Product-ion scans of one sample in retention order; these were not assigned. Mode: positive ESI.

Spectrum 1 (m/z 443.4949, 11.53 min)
MZ	165.169	191.192	261.131	301.181	369.059	397.142	399.150	408.311	424.277	425.292	426.395	427.190	428.848	436.147
RA	21.1	17.4	100.0	19.1	15.1	13.6	24.1	15.5	20.0	45.4	21.4	25.9	18.2	13.0

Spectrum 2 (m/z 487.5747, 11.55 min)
MZ	191.041	305.132	327.927	333.151	361.133	375.231	377.214	426.740	467.571	468.310	469.208	469.388	470.370	478.209
RA	29.7	100.0	31.8	27.8	27.1	34.6	33.6	24.0	31.3	50.8	45.0	26.3	78.8	29.1

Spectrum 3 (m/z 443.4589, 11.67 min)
MZ	261.022	301.213	360.221	384.164	387.209	407.301	410.175	421.103	423.254	424.287	425.246	426.265	427.284	441.417
RA	42.6	31.2	22.2	16.8	15.5	38.9	28.6	16.4	31.6	77.6	100.0	63.5	17.9	16.9

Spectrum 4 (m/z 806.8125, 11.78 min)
MZ	266.131	384.166	385.151	402.190	545.191	546.194	547.149	645.242	646.237	647.232
RA	8.8	46.4	14.1	5.8	19.5	13.8	4.6	100.0	49.0	12.0

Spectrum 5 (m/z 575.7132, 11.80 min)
MZ	319.257	453.098	461.242	462.259	477.154	485.365	489.236	517.361	528.090	556.433	557.431	558.376	559.270	572.280
RA	28.0	32.8	63.1	57.8	43.1	31.5	31.6	37.1	32.8	80.7	31.8	28.4	100.0	28.8

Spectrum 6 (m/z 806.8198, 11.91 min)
MZ	384.184	385.171	545.268	546.247	623.443	624.453	645.263	646.201	647.191	747.440	748.435	786.365	787.388	788.435
RA	49.6	10.9	26.1	13.4	43.7	12.2	100.0	58.1	12.3	24.8	17.7	9.0	18.5	11.4

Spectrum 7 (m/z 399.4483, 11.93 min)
MZ	200.054	214.007	217.107	285.283	308.139	311.245	325.098	336.280	352.234	357.130	380.208	380.461	381.306	382.256
RA	22.8	18.3	19.5	16.6	22.3	21.2	26.1	16.2	17.9	20.2	100.0	41.9	94.8	25.7

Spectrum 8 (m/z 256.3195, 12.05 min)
MZ	102.104	111.143	121.071	135.149	145.137	175.217	187.091	193.081	200.036	201.030	210.866	219.223	220.189	237.209
RA	100.0	18.7	22.1	16.5	19.0	31.1	16.5	30.5	17.9	16.3	18.1	56.4	68.6	78.5

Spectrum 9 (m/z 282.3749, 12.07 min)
MZ	121.156	123.156	149.178	151.184	163.198	165.204	167.166	177.194	191.203	198.205	247.228	248.246	265.241	266.221
RA	8.5	6.6	12.9	7.0	16.1	6.0	4.6	9.9	10.0	4.4	100.0	17.4	90.7	13.7

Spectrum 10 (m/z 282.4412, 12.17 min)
MZ	121.149	135.121	137.173	139.068	149.120	151.184	163.151	177.166	184.143	191.166	247.245	248.231	265.231	266.240
RA	7.2	15.8	7.3	9.2	22.3	7.9	11.8	15.8	8.6	7.2	100.0	20.0	70.2	14.4

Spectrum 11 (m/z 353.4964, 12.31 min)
MZ	151.178	161.115	212.863	224.209	235.178	236.177	245.053	316.150	324.272	333.331	334.077	334.282	335.298	336.401
RA	16.3	23.9	25.6	31.6	41.8	21.0	29.6	29.4	27.2	37.9	100.0	61.6	39.0	100.0

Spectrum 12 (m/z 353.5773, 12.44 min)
MZ	166.053	194.147	211.952	237.022	280.264	293.022	301.180	311.009	332.084	334.077	334.304	335.279	339.272	342.075
RA	13.2	17.9	17.4	13.1	16.9	14.0	13.7	19.1	15.1	100.0	29.5	24.4	15.2	12.4

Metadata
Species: Fungi
Acquired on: amaZon X
Study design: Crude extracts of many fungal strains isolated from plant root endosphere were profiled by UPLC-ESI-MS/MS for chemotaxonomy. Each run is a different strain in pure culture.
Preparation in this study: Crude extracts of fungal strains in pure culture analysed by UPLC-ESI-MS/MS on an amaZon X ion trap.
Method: UPLC-ESI-MS/MS, amaZon X
Setting: root endosphere isolate
Material: crude extract of pure fungal culture
Data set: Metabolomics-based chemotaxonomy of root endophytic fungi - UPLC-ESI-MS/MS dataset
